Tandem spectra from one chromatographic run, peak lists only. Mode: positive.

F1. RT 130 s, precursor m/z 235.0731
[
235.0740[1.000]
85.0279[0.221]
171.0470[0.221]
203.0733[0.119]
129.0535[0.107]
230.1034[0.088]
226.0637[0.074]
177.0042[0.072]
211.0756[0.072]
212.9613[0.063]
178.0085[0.061]
186.0934[0.061]
106.0749[0.056]
112.0478[0.054]
]

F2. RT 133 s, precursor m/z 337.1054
[
337.1046[1.000]
294.9195[0.173]
312.9315[0.120]
295.9196[0.077]
290.0510[0.061]
262.0746[0.055]
334.0855[0.055]
287.3054[0.054]
310.3508[0.054]
321.1420[0.051]
249.0817[0.049]
326.0852[0.048]
248.9617[0.046]
91.0554[0.041]
]

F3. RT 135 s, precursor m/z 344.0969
[
134.0599[1.000]
344.0997[0.198]
135.0652[0.115]
207.0622[0.065]
264.0944[0.043]
137.0674[0.032]
311.0703[0.030]
163.0756[0.029]
227.0983[0.028]
297.1068[0.028]
91.0389[0.026]
313.8682[0.026]
314.0776[0.024]
261.1230[0.024]
]

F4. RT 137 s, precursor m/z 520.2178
[
520.2161[1.000]
207.0653[0.777]
175.0393[0.229]
121.0644[0.192]
152.1084[0.182]
147.0449[0.123]
507.5022[0.092]
498.4902[0.079]
208.0701[0.073]
119.0509[0.046]
369.1168[0.043]
351.1101[0.034]
342.9240[0.032]
508.4933[0.025]
]

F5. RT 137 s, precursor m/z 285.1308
[
285.1280[1.000]
271.0444[0.106]
240.0687[0.101]
252.9678[0.096]
258.1601[0.086]
162.0290[0.081]
230.0691[0.073]
231.0826[0.071]
215.0609[0.068]
236.9542[0.068]
242.0343[0.068]
263.8934[0.068]
264.8555[0.066]
183.0432[0.063]
]

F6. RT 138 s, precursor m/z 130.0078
[
130.0082[1.000]
120.0222[0.457]
88.9518[0.424]
119.0108[0.337]
111.9719[0.326]
89.0767[0.283]
101.0592[0.283]
126.9907[0.283]
97.0086[0.261]
114.9709[0.185]
]

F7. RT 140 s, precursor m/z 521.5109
[
498.4897[1.000]
240.0993[0.798]
207.0643[0.480]
507.4852[0.274]
177.0542[0.222]
498.9938[0.214]
158.9983[0.210]
147.0299[0.190]
510.0082[0.182]
105.0318[0.155]
177.0375[0.147]
351.1198[0.147]
293.1428[0.139]
321.9337[0.131]
]

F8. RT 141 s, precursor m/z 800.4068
[
800.4046[1.000]
147.0430[0.037]
177.0520[0.029]
237.1313[0.028]
207.0659[0.028]
383.1622[0.023]
356.2008[0.022]
308.1433[0.021]
121.0689[0.021]
184.1087[0.020]
372.0878[0.020]
675.7759[0.019]
691.1506[0.019]
783.3723[0.019]
]

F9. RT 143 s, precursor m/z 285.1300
[
285.1322[1.000]
243.0710[0.153]
220.0484[0.138]
262.9467[0.104]
283.2826[0.104]
234.9563[0.102]
269.9129[0.097]
236.0922[0.092]
105.0688[0.078]
139.0527[0.078]
237.1064[0.078]
240.0471[0.073]
238.1248[0.070]
170.9984[0.066]
]

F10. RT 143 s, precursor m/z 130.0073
[
78.9954[1.000]
84.9594[0.518]
125.0035[0.365]
83.0523[0.306]
102.0114[0.306]
116.0079[0.282]
116.9872[0.271]
130.0034[0.247]
97.9912[0.235]
109.0295[0.235]
96.9903[0.224]
97.0100[0.224]
]

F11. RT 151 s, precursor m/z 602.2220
[
602.2216[1.000]
234.1130[0.692]
396.1695[0.208]
235.1156[0.104]
207.0602[0.079]
147.0433[0.063]
190.0848[0.052]
216.1035[0.047]
217.1079[0.044]
511.8112[0.041]
177.0518[0.036]
345.2377[0.036]
161.1372[0.035]
408.1127[0.034]
]

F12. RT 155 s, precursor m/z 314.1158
[
149.0572[1.000]
145.0994[0.231]
225.0843[0.201]
219.0257[0.196]
105.0327[0.191]
207.0853[0.191]
228.0516[0.181]
84.9582[0.176]
236.0981[0.176]
194.0582[0.171]
256.0630[0.166]
273.0768[0.161]
183.0657[0.156]
308.0794[0.156]
]

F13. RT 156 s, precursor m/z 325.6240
[
273.0870[1.000]
294.1030[0.943]
282.0914[0.886]
189.9998[0.812]
95.0495[0.694]
97.9921[0.681]
207.0838[0.629]
97.0297[0.577]
285.0995[0.555]
257.1027[0.542]
201.0838[0.524]
245.0960[0.485]
314.1199[0.415]
297.1120[0.397]
]

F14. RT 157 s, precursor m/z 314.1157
[
149.0595[1.000]
303.1058[0.188]
147.0433[0.176]
263.0919[0.118]
96.0532[0.110]
255.2157[0.110]
150.0573[0.107]
183.0694[0.104]
221.1394[0.101]
280.0723[0.101]
168.0532[0.098]
300.0426[0.092]
192.0972[0.090]
269.0628[0.084]
]

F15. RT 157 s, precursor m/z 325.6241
[
264.0861[1.000]
273.0850[0.885]
282.0961[0.663]
213.0894[0.656]
271.0990[0.624]
201.0867[0.458]
206.1068[0.458]
97.9913[0.446]
213.0166[0.446]
245.0947[0.439]
314.1081[0.427]
237.0789[0.408]
259.0897[0.408]
190.0027[0.401]
]

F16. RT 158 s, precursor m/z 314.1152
[
149.0589[1.000]
105.0303[0.177]
282.0795[0.156]
285.9263[0.151]
229.0770[0.143]
105.0440[0.134]
171.9819[0.130]
260.1023[0.130]
273.0981[0.130]
95.0533[0.125]
150.0908[0.125]
170.0557[0.125]
265.1021[0.121]
121.0637[0.113]
]

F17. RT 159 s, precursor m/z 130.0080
[
130.0055[1.000]
120.0222[0.527]
127.0122[0.355]
96.9819[0.312]
118.9644[0.258]
126.9978[0.226]
116.9320[0.215]
99.0036[0.194]
78.9983[0.183]
88.9498[0.151]
97.0036[0.151]
]

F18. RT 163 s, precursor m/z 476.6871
[
476.6885[1.000]
444.6888[0.939]
445.1913[0.263]
436.1789[0.192]
445.6884[0.117]
402.1637[0.107]
130.0638[0.099]
388.1552[0.082]
403.1700[0.074]
430.6955[0.074]
409.1610[0.055]
416.1797[0.047]
437.1832[0.047]
467.6755[0.047]
]

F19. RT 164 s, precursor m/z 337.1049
[
337.1037[1.000]
294.9208[0.103]
312.9283[0.095]
307.0252[0.045]
317.0938[0.045]
155.1059[0.044]
325.0541[0.040]
306.9787[0.036]
147.0412[0.034]
280.0597[0.034]
307.3834[0.034]
96.9984[0.033]
313.9204[0.033]
85.0261[0.032]
]

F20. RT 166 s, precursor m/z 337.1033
[
337.1035[1.000]
312.9261[0.115]
275.9973[0.071]
157.1089[0.059]
330.9201[0.057]
314.9437[0.051]
295.9154[0.048]
314.9211[0.048]
239.0258[0.046]
194.9742[0.044]
307.0323[0.044]
99.9898[0.042]
287.9468[0.042]
308.9824[0.042]
]

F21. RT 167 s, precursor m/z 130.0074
[
127.0128[1.000]
125.0049[0.304]
118.1214[0.250]
128.0260[0.243]
107.0006[0.230]
78.9976[0.223]
104.0295[0.223]
114.9710[0.196]
84.9587[0.176]
125.0215[0.169]
120.0253[0.155]
113.9635[0.135]
127.0564[0.122]
124.9757[0.101]
]

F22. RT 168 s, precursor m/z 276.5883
[
265.0815[1.000]
207.0656[0.871]
222.0439[0.513]
175.0383[0.512]
237.0293[0.435]
256.0638[0.406]
161.0144[0.280]
252.9611[0.279]
234.9533[0.277]
203.0215[0.263]
124.9892[0.238]
231.0526[0.196]
219.0237[0.190]
85.0300[0.188]
]

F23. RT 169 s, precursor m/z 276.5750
[
207.0663[1.000]
265.0831[0.678]
234.9518[0.543]
256.0558[0.376]
85.0295[0.257]
175.0394[0.248]
222.0493[0.179]
257.9684[0.172]
263.0464[0.141]
252.9630[0.137]
98.9734[0.134]
161.0135[0.132]
237.0268[0.132]
233.0656[0.123]
]

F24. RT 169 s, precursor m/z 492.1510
[
207.0648[1.000]
409.1137[0.421]
369.1166[0.233]
129.0553[0.183]
175.0354[0.154]
229.0873[0.153]
147.0647[0.137]
208.0671[0.089]
351.1034[0.087]
147.0410[0.078]
177.0555[0.078]
349.0929[0.058]
119.0509[0.054]
410.1140[0.053]
]

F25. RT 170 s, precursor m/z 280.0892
[
280.0881[1.000]
85.0276[0.164]
219.0165[0.160]
128.9840[0.150]
278.1167[0.136]
263.0347[0.122]
255.9414[0.118]
216.9802[0.112]
233.0658[0.105]
196.9798[0.098]
241.0516[0.094]
177.0619[0.087]
257.0618[0.087]
273.0668[0.087]
]

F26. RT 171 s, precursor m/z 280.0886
[
280.0880[1.000]
85.0279[0.158]
271.0859[0.109]
83.0523[0.056]
265.0778[0.043]
260.9380[0.042]
257.0814[0.038]
267.0279[0.038]
191.0281[0.037]
254.0343[0.037]
272.0539[0.037]
276.3371[0.037]
237.0259[0.034]
129.0550[0.033]
]

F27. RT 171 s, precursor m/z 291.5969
[
280.0895[1.000]
237.0259[0.156]
272.0593[0.131]
281.0920[0.120]
219.0159[0.099]
254.0456[0.083]
271.0851[0.082]
85.0291[0.055]
283.0534[0.043]
287.0803[0.041]
255.0430[0.033]
201.0032[0.032]
251.0585[0.031]
207.0639[0.030]
]

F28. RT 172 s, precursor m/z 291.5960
[
280.0881[1.000]
254.0452[0.167]
272.0793[0.121]
202.9099[0.118]
237.0765[0.099]
265.0842[0.089]
154.0398[0.087]
192.0385[0.085]
255.0479[0.082]
211.9577[0.080]
261.0647[0.077]
289.1004[0.077]
275.0649[0.075]
143.0192[0.070]
]

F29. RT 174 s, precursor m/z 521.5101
[
507.4977[1.000]
147.0655[0.795]
337.1029[0.718]
498.5001[0.603]
137.0576[0.532]
498.1493[0.340]
519.0059[0.314]
290.0549[0.282]
261.0292[0.276]
339.1493[0.276]
221.0335[0.269]
438.4657[0.256]
95.0102[0.244]
195.0994[0.244]
]

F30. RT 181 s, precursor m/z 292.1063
[
292.1065[1.000]
157.0741[0.154]
191.0175[0.121]
121.1028[0.118]
248.0083[0.108]
231.0585[0.105]
221.0450[0.098]
257.0655[0.095]
158.9946[0.089]
289.1229[0.085]
213.0613[0.082]
181.8399[0.079]
187.0810[0.079]
277.9093[0.079]
]

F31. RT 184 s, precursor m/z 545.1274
[
507.5000[1.000]
498.4952[0.610]
545.1341[0.553]
224.1061[0.456]
519.0027[0.368]
499.0027[0.202]
510.0039[0.197]
395.4756[0.184]
510.5110[0.145]
147.0422[0.138]
451.4882[0.136]
205.0806[0.132]
225.1237[0.116]
508.0014[0.116]
]

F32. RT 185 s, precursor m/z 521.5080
[
207.0648[1.000]
507.4953[0.422]
175.0399[0.285]
498.4904[0.158]
451.5091[0.116]
507.9953[0.106]
461.8112[0.104]
369.1142[0.101]
372.3805[0.094]
130.0542[0.087]
386.9767[0.085]
155.1111[0.083]
391.1597[0.080]
449.2273[0.080]
]

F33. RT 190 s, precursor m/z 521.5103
[
507.4966[1.000]
498.5016[0.556]
207.0613[0.502]
397.8610[0.166]
307.0550[0.155]
321.3384[0.155]
498.6903[0.152]
465.9689[0.141]
208.0813[0.134]
499.6904[0.123]
468.8990[0.119]
503.0399[0.116]
191.1078[0.108]
180.0645[0.105]
]

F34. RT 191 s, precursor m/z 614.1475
[
273.0599[1.000]
177.0327[0.467]
614.1503[0.460]
249.0376[0.412]
289.0562[0.295]
189.0538[0.201]
580.1462[0.198]
231.0428[0.156]
306.0725[0.152]
207.0641[0.140]
243.1015[0.131]
274.0625[0.125]
181.0596[0.104]
582.1526[0.098]
]

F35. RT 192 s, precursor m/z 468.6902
[
468.6903[1.000]
304.0828[0.188]
130.0653[0.176]
289.0547[0.109]
466.1349[0.093]
467.1447[0.070]
460.6757[0.049]
454.6891[0.042]
460.1795[0.032]
461.1797[0.029]
397.6511[0.027]
271.0468[0.027]
301.0672[0.022]
131.0696[0.021]
]

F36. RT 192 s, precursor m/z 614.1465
[
273.0560[1.000]
207.0627[0.651]
249.0367[0.543]
614.1533[0.509]
177.0309[0.338]
234.1128[0.321]
274.0642[0.268]
247.0395[0.230]
215.0462[0.226]
189.0541[0.219]
147.0427[0.216]
580.1436[0.202]
213.0464[0.185]
269.0866[0.178]
]

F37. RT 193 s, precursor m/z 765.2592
[
701.2134[1.000]
439.2129[0.167]
483.2086[0.166]
581.1749[0.164]
719.2304[0.164]
702.2252[0.130]
207.0614[0.109]
457.2290[0.094]
537.1727[0.089]
703.2403[0.085]
501.2031[0.077]
563.1641[0.077]
493.1764[0.075]
327.1333[0.073]
]

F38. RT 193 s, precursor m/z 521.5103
[
498.4921[1.000]
507.5004[0.805]
207.0683[0.650]
468.6953[0.240]
161.1336[0.195]
472.6950[0.150]
241.0853[0.146]
229.0845[0.134]
445.2199[0.130]
399.0898[0.126]
192.0826[0.122]
198.1006[0.122]
334.0491[0.122]
442.8182[0.122]
]

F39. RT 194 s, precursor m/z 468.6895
[
468.6880[1.000]
130.0645[0.221]
279.0844[0.065]
454.6891[0.051]
466.1295[0.051]
341.1188[0.045]
164.0719[0.043]
389.1743[0.043]
460.1776[0.043]
246.9756[0.042]
255.0145[0.042]
289.0453[0.042]
355.0809[0.042]
447.3460[0.040]
]

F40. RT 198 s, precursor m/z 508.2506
[
508.2505[1.000]
130.0635[0.279]
494.7598[0.218]
235.1190[0.163]
160.0885[0.156]
207.0654[0.150]
159.0942[0.147]
505.2012[0.129]
506.6698[0.116]
195.0877[0.113]
494.2625[0.111]
506.1780[0.109]
451.7096[0.107]
86.0960[0.102]
]

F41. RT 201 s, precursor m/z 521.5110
[
507.5052[1.000]
498.4926[0.810]
275.0905[0.694]
207.0645[0.370]
498.9976[0.218]
516.5038[0.218]
507.9998[0.213]
519.1454[0.190]
251.8581[0.181]
510.4993[0.181]
394.0800[0.176]
452.0066[0.167]
394.1343[0.162]
464.8712[0.157]
]

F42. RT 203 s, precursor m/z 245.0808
[
245.0837[1.000]
203.0733[0.674]
230.0601[0.229]
187.0405[0.225]
239.9349[0.182]
233.0909[0.169]
222.9100[0.119]
227.0573[0.119]
142.0290[0.110]
130.0619[0.106]
161.0558[0.106]
186.9898[0.102]
210.0667[0.102]
234.9485[0.097]
]

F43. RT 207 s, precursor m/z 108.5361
[
87.0055[1.000]
95.0121[0.527]
96.0104[0.491]
78.0025[0.436]
]

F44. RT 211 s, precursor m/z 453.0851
[
203.0709[1.000]
245.0809[0.598]
207.0607[0.303]
187.0427[0.263]
133.1066[0.192]
403.1505[0.192]
245.0348[0.179]
323.0072[0.165]
357.1824[0.165]
384.3312[0.152]
411.0851[0.152]
175.0479[0.147]
446.4999[0.143]
360.0546[0.138]
]

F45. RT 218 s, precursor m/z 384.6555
[
105.0336[1.000]
384.6562[0.638]
383.0728[0.326]
105.0121[0.162]
106.0393[0.130]
363.1415[0.119]
261.0300[0.093]
326.1425[0.075]
337.8769[0.073]
95.0421[0.069]
241.0780[0.067]
339.3742[0.063]
348.6501[0.063]
152.0788[0.061]
]

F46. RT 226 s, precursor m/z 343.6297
[
259.1112[1.000]
229.0984[0.715]
280.1175[0.521]
263.0929[0.333]
302.1076[0.300]
250.1036[0.281]
227.0759[0.243]
207.1071[0.240]
176.0262[0.225]
219.0851[0.225]
215.0892[0.202]
271.1225[0.202]
116.9838[0.198]
158.9993[0.195]
]

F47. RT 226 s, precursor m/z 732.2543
[
663.2293[1.000]
681.2471[0.538]
413.1986[0.360]
499.2027[0.341]
457.1872[0.340]
481.1893[0.325]
395.1915[0.266]
709.2382[0.262]
437.1954[0.243]
473.2256[0.238]
664.2393[0.235]
525.1749[0.213]
603.2168[0.201]
482.1909[0.179]
]

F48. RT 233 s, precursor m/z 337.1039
[
337.1042[1.000]
294.9124[0.125]
290.8600[0.071]
294.1072[0.066]
228.0991[0.064]
289.9118[0.064]
267.0555[0.060]
139.0153[0.053]
220.0385[0.052]
288.0557[0.052]
312.9232[0.052]
161.0578[0.046]
294.9473[0.044]
266.0899[0.043]
]

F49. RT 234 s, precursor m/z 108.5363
[
87.0033[1.000]
86.9910[0.420]
88.0058[0.375]
96.0001[0.341]
]

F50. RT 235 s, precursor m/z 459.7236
[
459.7244[1.000]
445.7250[0.057]
376.1784[0.039]
175.0367[0.037]
323.1134[0.037]
392.8686[0.033]
265.1330[0.031]
308.0897[0.030]
353.6630[0.029]
287.0293[0.028]
358.3738[0.028]
214.0846[0.028]
410.9108[0.028]
446.6772[0.028]
]

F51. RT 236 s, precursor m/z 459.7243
[
459.7226[1.000]
243.1010[0.084]
451.2374[0.051]
445.7294[0.050]
231.0985[0.038]
359.8678[0.034]
376.1474[0.033]
401.6992[0.033]
362.6664[0.031]
315.6630[0.029]
321.9984[0.029]
184.0048[0.028]
413.1412[0.028]
428.3822[0.028]
]

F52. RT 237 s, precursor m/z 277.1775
[
277.1762[1.000]
234.9529[0.563]
252.9664[0.360]
235.9525[0.194]
243.0991[0.188]
198.9544[0.154]
254.9546[0.148]
236.9449[0.132]
257.9687[0.126]
229.9986[0.123]
261.1076[0.123]
152.9580[0.102]
250.0598[0.102]
271.0496[0.098]
]

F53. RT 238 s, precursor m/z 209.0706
[
116.0021[1.000]
175.0411[0.794]
186.0529[0.774]
189.0563[0.657]
201.0528[0.627]
97.9931[0.618]
184.9668[0.608]
174.9864[0.529]
198.0624[0.422]
187.0984[0.392]
128.9539[0.382]
113.9648[0.373]
134.0052[0.333]
187.0394[0.333]
]

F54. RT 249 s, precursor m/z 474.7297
[
474.7312[1.000]
459.7244[0.096]
465.7224[0.083]
466.2233[0.077]
451.4671[0.061]
324.1349[0.060]
411.7299[0.059]
454.8578[0.056]
349.1181[0.053]
453.1243[0.051]
144.0533[0.045]
322.0963[0.044]
403.2411[0.042]
329.0895[0.040]
]

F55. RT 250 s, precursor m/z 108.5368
[
96.0112[1.000]
87.0062[0.780]
87.1235[0.708]
95.0103[0.463]
86.9872[0.268]
]

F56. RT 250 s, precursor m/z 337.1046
[
337.1037[1.000]
161.1317[0.142]
219.1705[0.102]
201.1654[0.069]
179.1386[0.068]
157.9998[0.061]
317.0703[0.054]
119.0902[0.053]
334.3108[0.053]
109.0958[0.051]
308.8952[0.048]
306.9103[0.046]
118.9151[0.044]
278.3422[0.043]
]

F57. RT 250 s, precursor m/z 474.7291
[
474.7308[1.000]
465.7234[0.306]
311.1343[0.066]
355.1571[0.057]
443.6806[0.055]
467.7541[0.051]
460.8106[0.047]
292.1334[0.046]
451.7172[0.043]
394.4630[0.040]
396.1844[0.040]
426.7121[0.039]
432.8853[0.039]
437.1092[0.039]
]

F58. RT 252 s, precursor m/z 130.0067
[
130.0083[1.000]
120.0242[0.489]
78.9953[0.422]
97.0084[0.422]
113.9592[0.344]
125.0011[0.322]
116.9828[0.311]
119.0145[0.289]
84.0745[0.211]
]

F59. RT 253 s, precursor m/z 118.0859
[
118.0855[1.000]
78.9990[0.070]
]

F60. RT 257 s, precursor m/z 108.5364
[
96.0065[1.000]
87.0047[0.733]
87.0261[0.717]
90.9476[0.317]
]

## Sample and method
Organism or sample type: Citrus sinensis
Mass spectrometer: maXis 4G
Preparation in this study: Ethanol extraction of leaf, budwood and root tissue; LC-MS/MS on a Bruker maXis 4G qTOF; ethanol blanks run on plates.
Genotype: rootstock Sour Orange
Material: Roots
Disease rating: 3.5
Setting: orchard grove
Strain: Parson Brown scion
Health: Sick
Extract: ethanol
Data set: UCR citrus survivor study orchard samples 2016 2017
